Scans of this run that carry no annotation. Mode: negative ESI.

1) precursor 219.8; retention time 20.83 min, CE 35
m/z & height \\
202.0 & 10000 \\
204.8 & 4998 \\
177.4 & 808 \\
175.5 & 698 \\
220.0 & 627 \\
184.1 & 544 \\

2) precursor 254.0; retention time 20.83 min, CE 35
m/z & height \\
217.9 & 10000 \\
208.1 & 7314 \\
235.8 & 5234 \\
207.2 & 2820 \\
216.0 & 848 \\
179.4 & 695 \\
210.0 & 515 \\
227.1 & 361 \\
239.1 & 339 \\

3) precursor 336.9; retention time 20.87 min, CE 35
m/z & height \\
292.9 & 10000 \\
191.0 & 6455 \\
290.6 & 866 \\
146.9 & 865 \\
322.9 & 510 \\

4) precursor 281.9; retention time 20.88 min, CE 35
m/z & height \\
236.0 & 10000 \\
263.9 & 862 \\
237.8 & 638 \\
246.0 & 583 \\

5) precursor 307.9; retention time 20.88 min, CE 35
m/z & height \\
263.9 & 10000 \\
215.9 & 5874 \\
262.0 & 854 \\
261.1 & 671 \\
289.9 & 591 \\
256.2 & 482 \\
214.4 & 444 \\
280.3 & 435 \\
289.1 & 384 \\
161.0 & 332 \\
271.1 & 301 \\

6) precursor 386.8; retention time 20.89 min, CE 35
m/z & height \\
340.9 & 10000 \\
369.1 & 2401 \\
343.2 & 1119 \\
350.5 & 721 \\
353.1 & 505 \\
299.1 & 366 \\
357.1 & 359 \\
351.2 & 353 \\
329.6 & 349 \\

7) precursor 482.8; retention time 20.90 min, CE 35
m/z & height \\
337.0 & 10000 \\
436.9 & 9390 \\
398.0 & 7363 \\
459.6 & 3608 \\
437.9 & 3484 \\
473.8 & 3455 \\
392.1 & 2898 \\
410.9 & 2664 \\
452.6 & 2588 \\
394.9 & 2311 \\
327.1 & 1583 \\
392.8 & 1210 \\
464.8 & 1207 \\

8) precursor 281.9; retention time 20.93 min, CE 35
m/z & height \\
235.9 & 10000 \\
253.8 & 305 \\

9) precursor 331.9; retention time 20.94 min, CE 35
m/z & height \\
285.9 & 10000 \\
288.0 & 642 \\
314.7 & 612 \\
239.9 & 551 \\
313.9 & 346 \\

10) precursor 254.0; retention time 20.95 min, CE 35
m/z & height \\
218.0 & 10000 \\
208.0 & 5957 \\
236.0 & 3801 \\
207.2 & 3677 \\
216.0 & 1633 \\
209.1 & 767 \\
226.6 & 668 \\
210.2 & 338 \\
215.4 & 301 \\

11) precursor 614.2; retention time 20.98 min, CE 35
m/z & height \\
568.0 & 10000 \\
596.8 & 2893 \\
467.9 & 2157 \\
526.1 & 1880 \\
588.9 & 1606 \\
540.7 & 921 \\
569.0 & 867 \\
570.6 & 707 \\

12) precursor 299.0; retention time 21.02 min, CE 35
m/z & height \\
253.0 & 10000 \\
255.1 & 338 \\

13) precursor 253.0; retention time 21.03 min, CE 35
m/z & height \\
207.0 & 10000 \\

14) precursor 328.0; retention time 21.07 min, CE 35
m/z & height \\
281.9 & 10000 \\
235.9 & 1298 \\
284.6 & 486 \\

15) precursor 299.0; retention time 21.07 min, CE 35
m/z & height \\
253.1 & 10000 \\

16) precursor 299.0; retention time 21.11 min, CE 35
m/z & height \\
253.1 & 10000 \\
281.0 & 396 \\

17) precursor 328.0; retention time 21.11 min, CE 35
m/z & height \\
282.0 & 10000 \\
236.0 & 1873 \\
284.0 & 844 \\
300.0 & 595 \\
268.0 & 449 \\
309.8 & 370 \\

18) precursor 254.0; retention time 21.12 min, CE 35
m/z & height \\
208.1 & 10000 \\
217.9 & 9126 \\
236.0 & 3987 \\
215.9 & 2959 \\
207.1 & 1741 \\
157.8 & 385 \\
223.9 & 306 \\

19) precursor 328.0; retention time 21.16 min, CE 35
m/z & height \\
282.0 & 10000 \\
235.9 & 1901 \\
310.1 & 527 \\
299.6 & 497 \\

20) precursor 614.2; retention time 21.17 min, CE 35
m/z & height \\
595.9 & 10000 \\
569.6 & 8184 \\
571.1 & 4500 \\
605.0 & 4114 \\
525.7 & 2546 \\
556.1 & 1825 \\
470.1 & 1785 \\
569.0 & 1523 \\
553.0 & 1511 \\
568.1 & 1447 \\
518.2 & 1279 \\
596.9 & 573 \\

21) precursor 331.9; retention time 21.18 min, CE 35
m/z & height \\
285.9 & 10000 \\
239.9 & 1022 \\
303.7 & 405 \\

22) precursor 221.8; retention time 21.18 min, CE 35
m/z & height \\
203.8 & 10000 \\
177.9 & 2520 \\
206.9 & 972 \\
204.4 & 729 \\
221.7 & 719 \\
193.1 & 693 \\
147.7 & 569 \\
185.9 & 552 \\
187.0 & 314 \\

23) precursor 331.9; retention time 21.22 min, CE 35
m/z & height \\
286.0 & 10000 \\
239.9 & 1187 \\
235.9 & 1010 \\
314.1 & 473 \\
243.7 & 406 \\
289.2 & 406 \\
296.5 & 370 \\
175.2 & 316 \\

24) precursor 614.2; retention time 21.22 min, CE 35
m/z & height \\
577.9 & 10000 \\
568.7 & 7959 \\
567.9 & 6777 \\
556.0 & 4211 \\
586.5 & 1327 \\

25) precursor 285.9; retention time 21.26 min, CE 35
m/z & height \\
239.9 & 10000 \\
268.1 & 863 \\
250.1 & 446 \\
197.9 & 367 \\

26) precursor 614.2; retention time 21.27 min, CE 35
m/z & height \\
599.9 & 10000 \\
570.7 & 9175 \\
467.9 & 7710 \\
596.5 & 6997 \\
569.8 & 5386 \\
524.1 & 4998 \\
568.6 & 3850 \\
522.1 & 3679 \\
513.1 & 2886 \\
265.9 & 2542 \\
567.8 & 2026 \\
317.4 & 1531 \\
598.8 & 1370 \\
605.2 & 1038 \\

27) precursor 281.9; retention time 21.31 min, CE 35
m/z & height \\
235.9 & 10000 \\
237.9 & 349 \\
245.9 & 344 \\

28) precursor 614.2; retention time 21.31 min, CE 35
m/z & height \\
568.1 & 10000 \\
604.8 & 5293 \\
590.7 & 4878 \\
518.0 & 4775 \\
523.9 & 4080 \\

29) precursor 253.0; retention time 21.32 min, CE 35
m/z & height \\
207.1 & 10000 \\

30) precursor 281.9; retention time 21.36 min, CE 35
m/z & height \\
236.0 & 10000 \\
246.0 & 444 \\
264.1 & 304 \\

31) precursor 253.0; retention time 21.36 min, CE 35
m/z & height \\
207.0 & 10000 \\

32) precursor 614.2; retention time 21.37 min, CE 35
m/z & height \\
545.8 & 10000 \\
555.9 & 5244 \\
569.5 & 4080 \\
567.9 & 3997 \\
552.9 & 3494 \\
296.2 & 2393 \\
595.0 & 2120 \\
583.9 & 2030 \\
585.6 & 1891 \\
592.1 & 1556 \\
570.2 & 1317 \\
582.0 & 1024 \\
304.8 & 883 \\

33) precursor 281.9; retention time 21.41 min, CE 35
m/z & height \\
236.0 & 10000 \\
245.9 & 905 \\

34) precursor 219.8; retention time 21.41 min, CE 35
m/z & height \\
201.9 & 10000 \\
205.0 & 3682 \\
183.9 & 852 \\
175.6 & 735 \\
146.1 & 431 \\
150.2 & 353 \\

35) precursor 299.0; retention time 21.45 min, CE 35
m/z & height \\
253.1 & 10000 \\

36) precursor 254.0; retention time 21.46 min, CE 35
m/z & height \\
208.1 & 10000 \\
217.9 & 9897 \\
236.0 & 2404 \\
215.9 & 2201 \\
207.2 & 1660 \\
235.3 & 1202 \\
221.8 & 500 \\
164.1 & 457 \\
226.1 & 377 \\
238.9 & 342 \\

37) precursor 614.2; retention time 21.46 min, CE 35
m/z & height \\
595.7 & 10000 \\
344.2 & 7993 \\
527.2 & 7451 \\
524.0 & 4851 \\
596.8 & 4065 \\
467.9 & 3518 \\

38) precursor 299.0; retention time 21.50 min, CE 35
m/z & height \\
253.1 & 10000 \\
255.0 & 335 \\

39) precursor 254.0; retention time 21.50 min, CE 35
m/z & height \\
218.0 & 10000 \\
208.0 & 6826 \\
235.9 & 4075 \\
215.9 & 2065 \\
207.2 & 1858 \\
209.9 & 1162 \\
227.1 & 849 \\
225.2 & 497 \\
237.0 & 454 \\
127.1 & 403 \\
234.9 & 359 \\

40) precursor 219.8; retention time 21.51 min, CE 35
m/z & height \\
201.8 & 10000 \\
204.9 & 6348 \\
183.9 & 2006 \\
176.0 & 1252 \\
174.0 & 1129 \\
109.3 & 754 \\
160.0 & 648 \\
219.8 & 639 \\
192.2 & 518 \\
165.7 & 461 \\
161.9 & 385 \\
146.0 & 378 \\

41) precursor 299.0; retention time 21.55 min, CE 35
m/z & height \\
253.0 & 10000 \\
255.1 & 426 \\

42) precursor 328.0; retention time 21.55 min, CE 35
m/z & height \\
282.0 & 10000 \\
236.0 & 1498 \\
239.9 & 430 \\
284.0 & 345 \\

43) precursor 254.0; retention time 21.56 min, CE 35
m/z & height \\
217.9 & 10000 \\
208.1 & 8804 \\
236.0 & 7192 \\
206.9 & 4880 \\
215.9 & 3018 \\
211.2 & 597 \\
141.2 & 551 \\
244.5 & 477 \\
209.2 & 381 \\

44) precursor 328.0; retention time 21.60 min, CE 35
m/z & height \\
282.0 & 10000 \\
236.0 & 450 \\
185.6 & 433 \\

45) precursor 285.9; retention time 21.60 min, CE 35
m/z & height \\
240.0 & 10000 \\
241.9 & 751 \\
268.2 & 436 \\

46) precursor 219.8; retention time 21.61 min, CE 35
m/z & height \\
201.8 & 10000 \\
204.8 & 5166 \\
175.6 & 2018 \\
174.1 & 1301 \\
219.8 & 1241 \\
217.1 & 898 \\
182.0 & 471 \\
192.3 & 385 \\

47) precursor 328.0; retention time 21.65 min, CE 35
m/z & height \\
281.9 & 10000 \\
236.0 & 1578 \\
299.9 & 820 \\
284.1 & 740 \\
309.9 & 378 \\
225.0 & 343 \\

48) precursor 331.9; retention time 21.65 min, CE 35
m/z & height \\
286.0 & 10000 \\
240.0 & 583 \\
275.1 & 352 \\

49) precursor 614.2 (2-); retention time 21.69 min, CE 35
m/z & height \\
552.9 & 10000 \\
578.7 & 8115 \\
595.6 & 5728 \\
580.0 & 2832 \\
480.3 & 2184 \\
539.8 & 2119 \\
614.1 & 1043 \\
569.9 & 997 \\

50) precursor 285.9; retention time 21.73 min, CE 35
m/z & height \\
240.0 & 10000 \\
267.6 & 807 \\
247.8 & 764 \\
239.4 & 566 \\
240.8 & 505 \\
214.9 & 398 \\
242.1 & 323 \\

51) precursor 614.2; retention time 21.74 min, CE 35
m/z & height \\
596.3 & 10000 \\
567.8 & 5586 \\
524.9 & 3835 \\
605.7 & 2988 \\
578.0 & 2932 \\
586.7 & 2542 \\
597.2 & 2507 \\
571.1 & 2217 \\
519.8 & 1835 \\
523.9 & 1787 \\
550.1 & 1267 \\
584.7 & 518 \\
557.7 & 420 \\

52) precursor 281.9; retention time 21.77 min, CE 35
m/z & height \\
235.9 & 10000 \\
245.9 & 667 \\
264.1 & 524 \\
238.1 & 374 \\

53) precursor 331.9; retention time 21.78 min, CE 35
m/z & height \\
286.0 & 10000 \\
239.8 & 963 \\
295.8 & 397 \\

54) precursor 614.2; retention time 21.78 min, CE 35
m/z & height \\
586.9 & 10000 \\
525.7 & 8232 \\
468.9 & 7583 \\
577.0 & 4866 \\
569.7 & 4290 \\
605.6 & 2029 \\

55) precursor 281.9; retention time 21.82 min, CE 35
m/z & height \\
236.0 & 10000 \\
246.0 & 766 \\
238.0 & 541 \\

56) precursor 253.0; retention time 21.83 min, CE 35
m/z & height \\
207.1 & 10000 \\
208.9 & 776 \\
235.0 & 348 \\

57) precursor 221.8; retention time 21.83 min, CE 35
m/z & height \\
178.0 & 10000 \\
203.9 & 9746 \\
191.9 & 2439 \\
148.2 & 2152 \\
164.0 & 961 \\
186.0 & 688 \\
202.2 & 682 \\
176.9 & 524 \\

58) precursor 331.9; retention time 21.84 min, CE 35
m/z & height \\
285.9 & 10000 \\
288.1 & 1241 \\
240.0 & 1044 \\
289.0 & 826 \\
313.8 & 803 \\
209.1 & 733 \\
243.7 & 704 \\
287.4 & 352 \\
213.8 & 350 \\
303.2 & 323 \\
305.7 & 313 \\
236.1 & 305 \\

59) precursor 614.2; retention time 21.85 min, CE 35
m/z & height \\
467.7 & 10000 \\
607.2 & 4402 \\
568.6 & 3530 \\
567.8 & 3093 \\
591.0 & 2778 \\
540.6 & 2690 \\
523.8 & 2590 \\
304.9 & 1581 \\
322.7 & 1283 \\
555.6 & 975 \\
539.9 & 596 \\
469.1 & 592 \\
596.0 & 400 \\

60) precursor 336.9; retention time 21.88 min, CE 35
m/z & height \\
191.0 & 10000 \\
292.9 & 9297 \\
146.9 & 1056 \\
263.0 & 719 \\

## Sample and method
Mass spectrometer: LTQ-FT (Thermo Fisher Scientific)
Sample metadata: blank injection
Title: LC-MS analysis of parsley
Accession: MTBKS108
